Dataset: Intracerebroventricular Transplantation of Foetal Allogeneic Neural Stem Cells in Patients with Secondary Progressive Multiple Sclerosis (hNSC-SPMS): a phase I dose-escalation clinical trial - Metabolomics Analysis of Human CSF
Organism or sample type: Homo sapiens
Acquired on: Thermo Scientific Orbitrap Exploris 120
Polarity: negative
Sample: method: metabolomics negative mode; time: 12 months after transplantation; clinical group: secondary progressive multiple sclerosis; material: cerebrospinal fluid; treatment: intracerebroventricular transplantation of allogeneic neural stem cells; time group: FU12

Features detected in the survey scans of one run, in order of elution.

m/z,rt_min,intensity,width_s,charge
343.037,1.34,1.7e5,19,-
163.840,1.34,1.6e5,16,-
103.040,1.35,2.1e5,2,-
159.015,1.36,5.0e5,29,1
189.007,1.36,2.6e5,9,-
301.027,1.36,2.5e5,26,1
165.837,1.36,1.4e5,1,-
335.975,1.36,1.1e5,35,-
204.026,1.36,9.2e4,35,-
117.004,1.36,8.0e4,23,-
160.016,1.36,6.7e4,25,-
91.022,1.37,1.4e5,6,-
161.013,1.37,7.5e4,27,-
144.999,1.37,7.1e4,31,-
96.960,1.38,1.8e5,13,-
86.025,1.38,1.2e5,57,-
184.010,1.38,8.9e4,31,-
334.977,1.38,7.8e4,34,-
117.929,1.39,1.5e5,2,-
92.928,1.39,1.2e5,10,-
91.022,1.39,1.1e5,1,-
329.022,1.39,8.1e4,24,1
177.968,1.40,1.9e5,7,-
287.011,1.40,1.0e5,32,-
236.992,1.40,3.3e5,33,-
85.004,1.42,7.1e4,46,-
172.994,1.42,1.8e5,7,-
91.022,1.42,1.2e5,2,-
189.007,1.42,2.7e5,10,-
103.040,1.44,2.2e5,5,-
235.979,1.44,8.3e4,34,-
157.087,1.46,1.0e5,40,-
91.022,1.48,1.2e5,10,-
271.940,1.48,6.5e4,47,-
98.025,1.49,2.0e5,7,-
222.977,1.50,8.8e4,31,-
172.994,1.52,1.7e5,2,-
98.025,1.54,2.0e5,3,-
96.960,1.56,1.5e5,3,-
172.994,1.57,1.8e5,2,-
174.992,1.59,1.7e5,50,-
172.994,1.59,1.6e5,3,-
165.837,1.61,1.4e5,19,-
157.087,1.62,9.6e4,10,-
92.928,1.62,1.2e5,11,-
168.836,1.64,1.3e5,29,-
170.833,1.64,1.8e5,30,1
172.994,1.67,1.9e5,4,-
91.022,1.67,1.2e5,5,-
116.973,1.68,1.5e5,8,-
98.025,1.69,2.1e5,17,-
113.036,1.69,8.3e4,55,-
91.022,1.72,1.1e5,5,-
316.979,1.73,1.1e5,11,-
285.026,1.73,1.0e5,8,-
254.997,1.73,7.9e4,8,-
351.016,1.74,8.3e4,7,-
269.013,1.74,3.0e5,8,1
235.979,1.74,8.9e4,18,-
199.007,1.74,8.2e4,1,-
72.009,1.74,7.6e4,49,-
283.029,1.75,7.2e5,9,1
134.047,1.75,2.7e5,1,-
365.032,1.75,1.1e5,6,1
303.961,1.75,7.0e4,13,-
317.977,1.75,1.6e5,11,1
299.006,1.75,1.5e5,8,-
220.960,1.75,1.3e5,34,-
171.103,1.75,1.3e5,57,-
284.029,1.75,7.9e4,8,-
284.991,1.75,6.8e4,8,-
241.083,1.76,1.5e5,1,-
172.994,1.76,2.1e5,6,1
247.119,1.76,1.3e5,1,-
359.015,1.76,1.0e5,20,-
164.072,1.76,8.2e4,1,-
306.138,1.77,7.4e4,1,-
211.084,1.77,7.1e4,1,-
151.043,1.77,1.7e5,2,-
345.094,1.78,1.4e5,1,-
271.070,1.78,1.0e5,1,-
238.969,1.78,9.8e4,49,-
106.041,1.78,7.7e4,4,-
109.041,1.78,7.6e4,17,-
375.166,1.78,7.6e4,1,-
188.972,1.78,7.3e4,7,-
172.994,1.78,1.9e5,3,-
126.905,1.78,1.5e5,10,-
158.939,1.78,1.0e5,7,-
224.062,1.78,4.5e5,1,-
177.968,1.78,2.7e5,24,-
261.134,1.78,2.6e5,1,-
221.958,1.78,2.4e5,41,-
165.837,1.78,1.2e5,5,-
163.840,1.78,1.2e5,2,-
174.955,1.78,1.1e5,36,-
236.971,1.79,7.1e5,50,1
157.087,1.79,4.0e5,2,1
541.266,1.79,2.0e5,1,-
151.040,1.79,7.4e4,2,-
180.055,1.79,7.1e4,1,-
207.012,1.79,1.9e5,1,-
171.048,1.79,1.1e5,2,-
227.041,1.80,4.1e5,1,-
149.010,1.80,3.1e5,2,-
178.067,1.80,3.0e5,1,-
168.020,1.80,2.7e5,1,-
213.026,1.80,1.9e5,1,-
311.666,1.80,1.8e5,1,-
169.017,1.80,1.8e5,1,-
169.087,1.80,1.2e5,2,-
539.250,1.80,8.4e4,1,-
191.056,1.80,7.8e4,3,-
124.040,1.80,6.7e4,34,-
231.124,1.80,6.6e4,1,-
168.989,1.80,8.4e5,1,-
159.103,1.80,5.6e5,1,-
183.103,1.80,4.0e5,1,1
212.979,1.80,3.9e5,1,-
186.056,1.80,2.8e5,1,-
215.129,1.80,2.4e5,1,-
165.056,1.80,1.5e5,1,-
287.150,1.80,9.7e4,2,-
263.628,1.80,8.3e4,1,-
213.113,1.80,6.8e4,4,-
221.082,1.81,1.2e6,1,-
185.075,1.81,3.0e5,1,-
271.119,1.81,1.1e5,1,-
255.124,1.81,8.1e4,2,-
203.129,1.81,8.0e4,2,-
214.145,1.81,4.4e5,1,-
192.083,1.81,2.4e5,1,-
162.020,1.81,2.3e5,1,-
417.213,1.82,1.5e5,1,-
269.139,1.82,1.2e5,2,-
257.139,1.82,1.1e5,5,-
239.129,1.82,1.1e5,2,-
211.109,1.82,9.0e4,1,-
199.090,1.82,8.6e4,1,-
197.020,1.82,6.6e4,1,-
115.076,1.82,3.5e5,2,-
301.166,1.82,3.3e5,1,-
245.139,1.82,2.6e5,1,-
247.072,1.82,1.5e5,1,-
263.060,1.82,1.1e5,1,-
127.040,1.82,6.6e4,9,-
253.145,1.83,6.9e5,1,-
148.040,1.83,4.8e5,1,1
278.995,1.83,4.8e5,1,-
149.061,1.83,4.6e5,1,-
229.145,1.83,4.5e5,1,-
173.118,1.83,3.2e5,2,-
359.171,1.83,1.6e5,1,-
289.166,1.83,1.0e5,1,-
259.155,1.83,7.3e4,4,-
431.229,1.83,6.7e5,1,1
249.078,1.83,4.7e5,1,-
497.167,1.83,4.7e5,1,-
153.103,1.83,2.5e5,1,-
241.145,1.83,1.9e5,3,-
215.033,1.83,1.7e5,1,-
157.069,1.83,1.2e5,3,-
275.114,1.83,7.0e4,5,-
228.161,1.83,9.9e5,1,-
255.088,1.83,7.8e5,1,-
162.046,1.83,4.2e5,1,-
180.056,1.83,3.3e5,1,-
163.025,1.83,2.2e5,1,-
185.082,1.83,1.6e5,3,-
207.103,1.83,1.3e5,1,-
303.145,1.83,1.3e5,2,-
207.051,1.83,1.0e5,2,-
235.101,1.83,8.7e4,3,-
197.118,1.83,8.3e4,4,-
217.030,1.83,8.0e4,1,-
315.181,1.84,1.5e6,1,1
301.006,1.84,1.0e5,1,-
219.088,1.84,8.1e4,2,-
285.134,1.84,7.9e5,1,-
209.082,1.84,1.2e5,2,-
177.095,1.84,8.2e4,3,-
331.140,1.84,6.7e4,3,-
508.122,1.84,6.6e4,6,-
243.160,1.85,1.3e6,1,-
228.041,1.85,6.9e5,1,-
214.025,1.85,1.8e5,1,-
94.981,1.85,1.6e5,1,-
202.997,1.85,1.6e5,1,-
168.020,1.85,1.5e5,1,-
237.044,1.85,1.1e5,2,-
225.124,1.85,5.8e5,1,-
249.153,1.85,2.6e5,1,-
211.061,1.85,1.8e5,1,-
91.022,1.85,1.7e5,6,-
136.863,1.85,1.3e5,2,-
381.047,1.85,1.1e5,5,-
155.083,1.85,1.0e5,2,-
163.076,1.85,7.8e4,2,-
231.088,1.85,6.7e4,1,-
225.008,1.86,4.2e5,1,-
187.010,1.86,4.0e5,3,-
201.113,1.86,1.8e5,1,-
377.022,1.86,1.5e5,5,-
175.080,1.86,1.3e5,4,-
356.016,1.86,1.2e5,6,-
211.134,1.86,1.1e5,2,-
355.029,1.86,9.8e4,4,-
377.076,1.86,6.9e4,4,-
185.118,1.86,1.0e6,1,1
80.917,1.86,4.0e5,1,-
278.051,1.86,1.5e5,6,-
321.068,1.86,1.3e5,5,-
302.099,1.86,7.3e4,3,-
175.062,1.87,7.0e5,1,-
286.083,1.87,4.0e5,6,1
201.150,1.87,3.6e5,2,1
276.058,1.87,3.1e5,6,-
300.043,1.87,2.7e5,4,-
302.073,1.87,2.7e5,6,-
267.073,1.87,1.6e5,6,-
281.088,1.87,1.5e5,6,-
357.155,1.87,1.5e5,2,-
228.991,1.87,8.6e4,5,-
333.111,1.87,7.9e4,1,-
343.140,1.87,7.0e4,2,-
276.054,1.87,3.8e5,7,-
167.119,1.87,2.4e5,1,-
353.032,1.87,2.1e5,4,-
297.134,1.87,1.6e5,1,-
355.018,1.87,1.0e5,5,-
222.067,1.87,9.3e4,5,-
267.160,1.87,7.9e4,4,-
149.010,1.87,3.7e5,1,-
121.030,1.87,3.0e5,3,-
339.003,1.87,1.7e5,5,-
310.164,1.87,1.5e5,1,-
317.161,1.87,1.0e5,2,-
257.176,1.87,8.3e4,5,-
291.145,1.87,7.0e4,2,-
443.141,1.88,5.0e5,6,-
286.087,1.88,3.4e5,6,1
287.080,1.88,3.1e5,7,1
482.261,1.88,1.8e5,1,-
324.179,1.88,1.5e5,1,-
279.048,1.88,1.1e5,6,-
189.067,1.88,9.8e4,1,-
264.158,1.88,7.2e4,1,-
129.092,1.88,8.0e5,1,-
300.098,1.88,7.3e5,6,-
283.155,1.88,1.6e5,1,-
209.155,1.88,1.4e5,1,-
278.055,1.88,1.2e5,6,-
141.092,1.88,1.0e5,2,-
269.140,1.88,9.7e4,2,-
327.164,1.88,9.2e4,1,-
307.104,1.89,1.4e6,1,1
297.075,1.89,8.5e5,1,-
221.067,1.89,8.3e5,7,1
225.008,1.89,6.9e5,1,-
262.098,1.89,4.3e5,1,-
253.144,1.89,4.2e5,1,-
136.863,1.89,2.2e5,3,-
322.119,1.89,1.5e5,1,-
338.060,1.89,1.2e5,6,-
185.100,1.89,1.1e5,1,-
587.307,1.89,8.8e4,1,-
225.150,1.89,4.0e5,1,-
243.160,1.89,2.5e5,2,-
387.202,1.89,7.2e4,4,-
320.190,1.90,2.0e5,1,-
522.138,1.90,9.7e4,17,-
99.045,1.90,6.5e4,4,-
199.134,1.90,3.4e5,5,-
136.017,1.90,1.9e5,1,-
301.103,1.90,1.7e5,5,-
208.109,1.90,7.8e4,4,-
445.138,1.90,7.7e4,4,-
341.179,1.90,6.8e4,1,-
65.015,1.91,1.3e5,1,-
160.936,1.91,1.2e5,9,-
104.954,1.91,7.7e4,2,-
209.004,1.91,7.2e4,5,-
248.080,1.91,7.1e4,1,-
194.906,1.91,1.3e5,7,-
91.022,1.92,2.4e5,4,-
283.137,1.92,1.3e5,1,-
255.010,1.92,1.2e5,1,-
233.046,1.92,1.2e5,1,-
195.103,1.92,1.2e5,1,-
68.996,1.92,1.1e5,2,-
279.013,1.92,1.4e6,1,-
301.006,1.92,1.1e6,1,-
305.031,1.92,8.3e5,1,-
373.045,1.92,3.2e5,2,-
288.044,1.92,2.9e5,2,-
135.045,1.92,2.6e5,4,-
289.041,1.92,2.1e5,2,-
375.024,1.92,1.5e5,2,-
143.071,1.92,9.5e4,23,-
278.015,1.92,4.4e5,1,-
329.197,1.92,2.5e5,2,-
280.012,1.92,2.1e5,2,-
660.350,1.92,1.4e5,3,-
66.010,1.92,1.0e5,76,-
271.155,1.92,1.0e5,4,-
580.326,1.92,8.9e4,2,-
641.091,1.92,8.1e4,5,-
564.331,1.93,1.1e6,2,1
353.014,1.93,7.0e5,2,-
461.116,1.93,6.0e5,22,1
359.066,1.93,4.7e5,8,-
103.040,1.93,3.8e5,37,-
74.991,1.93,3.2e5,1,-
156.991,1.93,2.9e5,14,-
102.957,1.93,2.9e5,7,-
355.011,1.93,2.9e5,2,-
169.034,1.93,2.4e5,1,-
313.114,1.93,1.9e5,9,-
345.050,1.93,1.6e5,9,-
507.122,1.93,1.4e5,11,-
93.001,1.93,1.3e5,2,-
445.085,1.93,1.2e5,4,-
282.995,1.93,1.1e5,2,-
135.042,1.93,9.1e4,7,-
359.188,1.93,9.0e4,2,-
237.098,1.93,1.1e6,10,1
91.022,1.93,5.0e5,1,-
212.046,1.93,4.5e5,1,-
309.138,1.93,3.5e5,1,-
235.119,1.93,3.1e5,1,-
601.323,1.93,3.1e5,2,-
114.934,1.93,2.5e5,7,-
302.023,1.93,1.4e5,2,-
171.139,1.93,1.2e5,12,-
314.083,1.93,1.1e5,3,-
155.108,1.93,1.0e5,3,-
504.310,1.93,6.9e4,2,-
297.075,1.94,1.2e6,1,-
262.098,1.94,9.2e5,1,-
554.302,1.94,2.8e5,2,-
322.119,1.94,2.6e5,1,-
201.150,1.94,1.6e5,2,-
177.041,1.94,1.3e5,2,-
193.087,1.94,1.2e5,2,-
361.010,1.94,1.1e5,2,-
646.334,1.94,1.0e5,2,-
375.275,1.94,8.5e4,4,-
82.954,1.94,8.3e4,9,-
227.041,1.94,4.8e5,1,-
237.062,1.94,4.8e5,1,-
347.151,1.94,3.1e5,1,-
375.166,1.94,1.7e5,2,-
169.087,1.94,1.6e5,2,-
309.153,1.94,1.3e5,2,-
113.024,1.94,1.1e5,10,-
358.994,1.94,1.0e5,3,-
315.145,1.94,8.3e4,4,-
287.044,1.95,1.5e6,1,-
291.016,1.95,9.2e5,1,-
300.026,1.95,8.6e5,3,-
222.121,1.95,8.2e5,11,1
181.036,1.95,7.7e5,1,-
447.064,1.95,5.4e5,2,-
144.046,1.95,3.7e5,2,-
227.022,1.95,3.6e5,1,-
138.020,1.95,3.0e5,1,-
259.083,1.95,2.3e5,1,-
167.020,1.95,2.2e5,2,-
253.093,1.95,2.2e5,10,-
167.837,1.95,1.5e5,2,-
74.990,1.95,1.3e5,2,-
302.005,1.95,1.3e5,2,-
317.037,1.95,8.3e4,2,-
209.004,1.95,8.0e4,3,-
556.299,1.95,7.4e4,2,-
143.108,1.95,1.2e6,1,-
168.030,1.95,5.9e5,1,-
283.104,1.95,2.8e5,11,-
312.731,1.95,1.7e5,6,-
155.002,1.95,1.7e5,20,-
329.233,1.95,1.4e5,2,-
136.967,1.95,1.3e5,11,-
310.733,1.95,1.3e5,6,-
275.169,1.95,1.1e5,1,-
227.202,1.95,1.0e5,16,-
401.218,1.95,8.5e4,4,-
207.106,1.96,8.3e5,7,-
273.075,1.96,1.4e5,6,-
80.917,1.96,4.7e5,6,-
215.033,1.96,1.6e5,7,-
256.192,1.96,1.3e5,1,-
803.197,1.96,8.4e4,5,-
163.840,1.96,7.1e4,4,-
104.954,1.96,6.6e4,8,-
235.065,1.96,2.5e5,1,-
295.086,1.96,1.9e5,7,-
323.169,1.96,1.4e5,2,-
593.122,1.96,1.2e5,13,-
335.021,1.96,1.2e5,6,-
238.098,1.96,1.1e5,10,-
